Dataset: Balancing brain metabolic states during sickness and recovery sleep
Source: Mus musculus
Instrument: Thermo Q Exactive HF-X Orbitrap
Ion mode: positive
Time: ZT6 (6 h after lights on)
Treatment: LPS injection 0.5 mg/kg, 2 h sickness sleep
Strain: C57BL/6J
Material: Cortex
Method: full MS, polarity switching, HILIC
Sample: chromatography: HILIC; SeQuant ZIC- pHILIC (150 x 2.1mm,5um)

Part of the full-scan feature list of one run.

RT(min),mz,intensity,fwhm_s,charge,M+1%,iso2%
23.07,212.098,3.0e5,6,-,-,-
23.11,88.076,5.7e6,8,-,-,-
23.11,194.084,2.7e6,22,-,-,-
23.19,98.071,1.1e6,5,-,-,-
23.19,85.076,8.7e5,5,-,-,-
23.19,110.071,5.2e5,5,-,-,-
23.23,217.107,2.3e6,53,-,-,-
23.25,88.076,6.0e6,10,-,-,-
23.29,239.139,4.6e6,13,-,-,-
23.29,104.071,3.3e6,6,-,-,-
23.34,88.076,5.9e6,7,-,-,-
23.34,171.113,4.1e6,40,-,-,-
23.34,135.101,2.6e6,55,-,-,-
23.42,124.097,1.5e6,10,-,-,-
23.48,194.084,2.9e6,16,-,-,-
23.50,98.071,7.8e5,7,-,-,-
23.50,112.087,5.1e5,7,-,-,-
23.50,137.082,3.0e5,6,-,-,-
23.53,85.076,1.3e6,5,-,-,-
23.53,103.087,3.5e5,6,-,-,-
23.65,239.139,4.7e6,39,-,-,-
23.65,171.113,4.2e6,20,-,-,-
23.65,212.099,3.3e5,9,-,-,-
23.88,194.084,3.2e6,24,-,-,-
23.97,85.076,9.8e5,5,-,-,-
23.97,103.087,2.4e5,6,-,-,-
24.07,194.084,3.2e6,11,-,-,-
24.09,132.102,1.3e6,31,-,-,-
24.11,88.076,5.7e6,9,-,-,-
24.13,124.097,1.6e6,6,-,-,-
24.20,104.071,4.0e6,44,-,-,-
24.22,98.071,9.2e5,8,-,-,-
24.22,85.076,6.9e5,5,-,-,-
24.22,97.076,2.9e5,5,-,-,-
24.22,122.071,2.8e5,8,-,-,-
24.34,194.085,3.6e6,22,-,-,-
24.39,104.071,4.1e6,14,-,-,-
24.39,85.076,4.3e5,6,-,-,-
24.49,88.076,6.0e6,18,-,-,-
24.49,104.071,4.0e6,6,-,-,-
24.55,98.071,1.3e6,9,-,-,-
24.55,112.087,8.1e5,7,-,-,-
24.55,110.071,6.1e5,10,-,-,-
24.55,122.071,4.9e5,9,-,-,-
24.55,97.076,4.6e5,7,-,-,-
24.55,140.082,3.8e5,10,-,-,-
24.57,124.097,1.5e6,6,-,-,-
24.59,85.076,8.3e5,10,-,-,-
24.61,104.071,4.2e6,5,-,-,-
24.62,88.076,5.6e6,5,-,-,-
24.70,88.076,5.9e6,5,-,-,-
24.74,132.102,1.2e6,15,-,-,-
24.76,104.071,4.8e6,17,-,-,-
24.80,85.076,2.6e6,5,-,-,-
24.80,98.071,1.1e6,5,-,-,-
24.80,112.087,7.3e5,5,-,-,-
24.80,110.071,6.7e5,5,-,-,-
24.80,84.056,5.5e5,5,-,-,-
24.80,97.076,3.8e5,6,-,-,-
24.80,122.071,3.7e5,5,-,-,-
24.80,137.082,2.4e5,5,-,-,-
24.91,194.084,4.3e6,40,-,-,-
24.91,125.071,3.8e6,241,-,-,-
24.91,130.159,2.9e6,133,-,-,-
24.93,239.139,4.7e6,63,-,-,-
24.93,132.102,1.3e6,24,-,-,-
25.03,104.071,4.7e6,8,-,-,-
25.04,98.071,7.9e5,5,-,-,-
25.04,85.076,7.1e5,7,-,-,-
25.04,110.071,5.3e5,5,-,-,-
25.04,112.087,4.9e5,5,-,-,-
25.20,98.071,6.3e5,6,-,-,-
25.20,112.087,5.2e5,5,-,-,-
25.20,110.071,4.9e5,5,-,-,-
25.22,104.071,5.2e6,9,-,-,-
25.22,85.076,1.1e6,5,-,-,-
25.22,103.087,2.6e5,5,-,-,-
25.31,239.139,4.5e6,7,-,-,-
25.35,85.076,8.2e5,5,-,-,-
25.39,111.080,2.6e5,57,-,-,-
25.43,104.071,5.0e6,10,-,-,-
25.43,85.076,5.4e5,5,-,-,-
25.47,194.085,4.3e6,8,-,-,-
25.50,85.076,2.0e6,5,-,-,-
25.50,110.071,7.4e5,5,-,-,-
25.50,112.087,6.8e5,5,-,-,-
25.52,132.102,1.4e6,42,-,-,-
25.60,110.071,5.8e5,6,-,-,-
25.60,122.071,3.4e5,16,-,-,-
25.62,85.076,2.2e6,6,-,-,-
25.62,212.099,4.8e5,8,-,-,-
25.62,76.039,3.5e5,14,-,-,-
25.64,104.071,5.6e6,19,-,-,-
25.64,171.113,5.2e6,117,-,-,-
25.69,239.139,4.7e6,22,-,-,-
25.69,190.107,1.8e6,155,-,-,-
25.71,125.071,3.8e6,11,-,-,-
25.73,194.085,4.5e6,15,-,-,-
25.73,130.159,4.0e6,40,-,-,-
25.77,85.076,3.0e6,6,-,-,-
25.77,98.071,1.1e6,9,-,-,-
25.77,112.087,9.4e5,8,-,-,-
25.77,126.103,7.9e5,3,-,-,-
25.77,103.087,7.8e5,6,-,-,-
25.77,97.076,4.5e5,6,-,-,-
25.77,153.113,4.2e5,3,-,-,-
25.77,151.098,3.8e5,3,-,-,-
25.77,128.118,3.4e5,7,-,-,-
25.77,101.035,2.9e5,8,-,-,-
25.77,111.092,2.8e5,13,-,-,-
25.79,239.139,4.4e6,11,-,-,-
25.79,130.159,3.9e6,11,-,-,-
25.79,212.090,2.6e5,23,-,-,-
25.81,194.085,4.5e6,7,-,-,-
